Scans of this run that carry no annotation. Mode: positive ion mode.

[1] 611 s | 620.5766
477.9924(11)  540.0047(16)  558.0189(11)  602.5656(62)  603.5638(28)  617.5767(9)  618.5198(11)  618.5654(14)  618.6007(13)  620.5708(100)

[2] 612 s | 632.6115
240.2595(7)  266.2795(3)  268.2979(5)  283.3059(9)  348.3400(4)  351.3234(7)  629.5837(8)  630.5402(9)  630.5968(18)  632.6048(100)

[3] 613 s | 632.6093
240.2708(7)  241.2587(4)  268.3001(5)  348.3361(6)  351.3291(5)  629.5692(5)  629.6361(4)  630.5602(10)  630.6143(16)  632.6138(100)

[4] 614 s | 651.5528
240.2665(18)  266.2823(100)  267.2906(18)  268.2979(42)  617.4637(18)  648.6332(12)  649.4843(21)  649.5571(22)  649.6386(77)  651.5479(72)

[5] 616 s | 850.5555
146.9831(68)  577.5138(18)  578.5210(8)  599.4969(42)  600.5022(22)  723.4906(49)  724.4944(22)  782.5690(100)  783.5753(37)  784.5828(7)

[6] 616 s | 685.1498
186.1234(74)  313.1973(61)  359.0292(75)  409.2669(100)  447.2957(64)  621.4230(63)  682.5944(85)  682.6365(99)  683.5590(60)  683.6291(89)

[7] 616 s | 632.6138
240.2708(3)  348.3181(2)  488.5316(3)  489.5138(2)  629.4212(2)  629.4965(2)  629.6238(3)  630.5371(8)  630.5891(12)  632.6141(100)

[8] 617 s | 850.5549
146.9812(78)  577.4803(9)  577.5182(18)  599.4986(50)  600.5005(16)  723.4964(45)  724.4951(26)  782.5620(100)  783.5698(50)  784.5774(14)

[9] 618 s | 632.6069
268.2921(2)  283.3015(2)  349.2618(2)  349.3557(1)  351.3140(2)  600.5537(2)  629.5746(3)  630.5373(4)  630.5927(9)  632.6089(100)

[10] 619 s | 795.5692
100.1091(23)  146.9799(52)  184.0729(100)  599.4976(21)  723.4805(22)  749.5104(18)  782.5698(46)  783.5662(29)  786.5885(16)  795.5775(21)

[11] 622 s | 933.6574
146.9802(44)  749.4983(27)  782.5652(31)  808.5844(44)  915.6484(70)  916.6584(46)  917.6804(21)  931.6249(20)  931.6604(22)  933.6447(100)

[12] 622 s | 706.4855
639.4197(9)  639.5321(100)  640.5393(40)  641.5229(7)  641.5539(8)  703.4948(5)  703.5678(11)  703.6318(13)  704.5751(14)  704.6390(18)

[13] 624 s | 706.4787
447.2850(5)  639.5255(100)  640.4404(5)  640.5344(35)  641.5299(7)  703.5610(9)  703.6362(10)  704.5684(13)  704.6264(15)  706.4812(11)

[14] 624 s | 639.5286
240.2598(8)  254.2352(3)  254.2836(34)  255.2842(10)  636.5564(6)  636.6053(4)  637.4831(3)  637.5197(3)  637.5722(4)  639.5308(100)

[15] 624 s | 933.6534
226.9513(11)  782.5692(14)  808.5787(30)  809.5378(12)  915.6382(31)  916.6454(27)  930.6162(11)  931.5756(14)  931.6395(12)  933.6658(100)

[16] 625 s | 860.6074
146.9816(97)  649.5132(66)  650.5153(30)  653.5408(25)  675.5331(54)  676.5252(42)  773.5163(32)  799.5314(33)  800.5278(26)  858.7765(100)

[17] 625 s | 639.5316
240.2672(15)  254.2796(47)  255.2849(16)  283.2447(6)  636.5682(8)  636.6022(12)  637.5057(8)  637.5528(8)  637.5920(7)  639.5311(100)

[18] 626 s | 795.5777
100.1118(35)  146.9805(51)  184.0715(100)  599.4958(15)  625.5049(25)  723.4877(23)  749.5148(28)  782.5717(58)  783.5698(32)  793.6136(13)

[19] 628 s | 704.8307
186.1246(33)  273.1859(27)  409.2656(37)  438.2828(28)  447.2882(33)  467.3055(45)  639.5281(100)  640.5231(31)  701.6632(44)  702.6213(64)

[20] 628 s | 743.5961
184.0708(25)  377.2161(10)  678.5566(8)  678.5982(12)  740.5421(9)  740.6182(12)  740.6973(15)  741.5853(9)  741.6790(11)  743.5891(100)

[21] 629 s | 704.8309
186.1236(76)  233.1710(40)  244.1651(45)  380.2393(46)  389.2448(41)  409.2630(61)  525.3492(51)  639.5319(100)  702.5885(42)  702.6717(45)

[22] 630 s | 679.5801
115.0344(8)  266.2787(9)  339.2882(6)  676.5281(6)  676.6027(5)  676.6495(8)  677.5520(9)  677.6059(7)  677.6673(9)  679.5854(100)

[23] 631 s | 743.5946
184.0757(20)  678.6119(9)  679.5836(7)  739.6979(6)  740.7274(11)  741.4696(5)  741.5589(6)  741.5875(7)  741.6728(6)  743.5978(100)

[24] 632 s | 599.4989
280.3032(7)  303.2252(18)  304.2200(7)  319.2299(12)  319.2592(15)  320.2714(6)  335.3340(10)  596.5943(11)  597.5909(15)  599.4976(100)

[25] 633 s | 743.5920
184.0731(25)  679.6023(9)  740.5867(15)  740.6870(11)  740.7215(10)  741.4835(11)  741.5674(11)  741.6290(15)  741.6749(10)  743.6022(100)

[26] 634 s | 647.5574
107.0519(4)  208.1327(4)  266.2878(7)  272.1638(4)  383.3417(5)  613.5040(5)  644.5986(7)  645.5317(6)  645.6280(12)  647.5614(100)

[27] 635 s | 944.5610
146.9814(56)  603.5338(14)  604.5385(6)  625.5176(41)  626.5201(23)  749.5078(44)  750.5092(19)  808.5820(100)  809.5884(49)  810.5924(21)

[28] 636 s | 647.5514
264.2588(19)  265.2736(7)  268.2935(12)  391.3679(6)  628.5879(7)  644.5173(9)  644.5715(7)  645.5396(9)  645.5864(13)  647.5598(100)

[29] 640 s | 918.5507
146.9820(61)  577.5298(11)  599.4998(29)  600.5028(17)  723.4997(49)  724.4937(22)  782.5644(100)  783.5755(58)  784.5792(13)  808.5798(9)

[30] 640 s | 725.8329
196.0977(100)  679.4625(35)  685.4285(86)  686.4335(36)  693.4883(39)  722.6517(64)  723.5115(33)  723.5684(72)  723.6602(66)  725.8307(41)

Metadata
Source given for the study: animalia
Acquired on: maXis
Preparation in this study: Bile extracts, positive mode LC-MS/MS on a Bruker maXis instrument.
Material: bile
Method: positive mode LC-MS/MS, maXis
Title: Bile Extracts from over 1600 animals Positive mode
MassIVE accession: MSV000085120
